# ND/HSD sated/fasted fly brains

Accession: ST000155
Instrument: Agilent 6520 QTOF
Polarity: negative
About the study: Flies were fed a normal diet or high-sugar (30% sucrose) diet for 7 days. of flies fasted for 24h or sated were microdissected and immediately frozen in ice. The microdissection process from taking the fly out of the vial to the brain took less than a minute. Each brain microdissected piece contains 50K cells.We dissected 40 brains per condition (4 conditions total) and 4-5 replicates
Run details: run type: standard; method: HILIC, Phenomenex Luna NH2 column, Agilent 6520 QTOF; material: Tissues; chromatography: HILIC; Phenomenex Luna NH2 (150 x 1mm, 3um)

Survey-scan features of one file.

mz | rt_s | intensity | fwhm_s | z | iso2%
297.153 | 284 | 2.7e3 | 17 | 1 | -
390.021 | 284 | 2.4e3 | 96 | - | -
311.295 | 286 | 2.0e3 | 20 | 1 | -
255.234 | 293 | 3.3e3 | 9 | - | -
283.264 | 304 | 8.0e4 | 21 | 1 | -
379.251 | 304 | 3.4e3 | 17 | - | -
251.095 | 317 | 7.4e3 | 19 | - | -
351.221 | 324 | 2.2e3 | 20 | - | -
255.232 | 328 | 4.6e4 | 27 | 1 | 2
208.069 | 335 | 2.0e3 | 17 | - | -
241.219 | 340 | 2.0e3 | 9 | - | -
210.924 | 343 | 2.0e3 | 40 | - | -
241.216 | 344 | 2.1e3 | 33 | - | -
193.053 | 366 | 1.9e3 | 118 | - | -
313.217 | 368 | 4.2e3 | 38 | 1 | -
227.201 | 369 | 5.8e3 | 36 | - | -
208.070 | 369 | 2.3e3 | 186 | - | -
248.972 | 370 | 7.6e3 | 44 | - | -
336.897 | 370 | 3.6e3 | 236 | - | -
210.922 | 370 | 2.5e3 | 52 | - | -
303.232 | 375 | 2.7e3 | 28 | - | -
173.957 | 376 | 2.9e3 | 259 | - | -
176.045 | 383 | 2.5e3 | 137 | - | -
299.201 | 405 | 5.7e3 | 38 | 1 | -
210.925 | 416 | 2.2e3 | 16 | - | -
141.015 | 419 | 1.9e3 | 10 | - | -
199.169 | 422 | 3.4e3 | 26 | 1 | -
176.043 | 425 | 2.0e3 | 28 | - | -
194.938 | 430 | 2.3e3 | 73 | - | -
207.069 | 432 | 1.2e4 | 431 | - | -
194.937 | 458 | 2.3e3 | 20 | - | -
210.923 | 460 | 2.8e3 | 119 | - | -
285.099 | 472 | 2.6e3 | 364 | - | -
171.138 | 477 | 4.0e3 | 18 | - | -
208.934 | 481 | 4.3e3 | 134 | - | -
176.045 | 485 | 2.8e3 | 184 | - | -
175.043 | 488 | 2.0e4 | 430 | - | -
194.938 | 488 | 2.4e3 | 132 | - | -
258.920 | 490 | 3.1e3 | 209 | - | -
157.123 | 501 | 7.9e3 | 13 | 1 | -
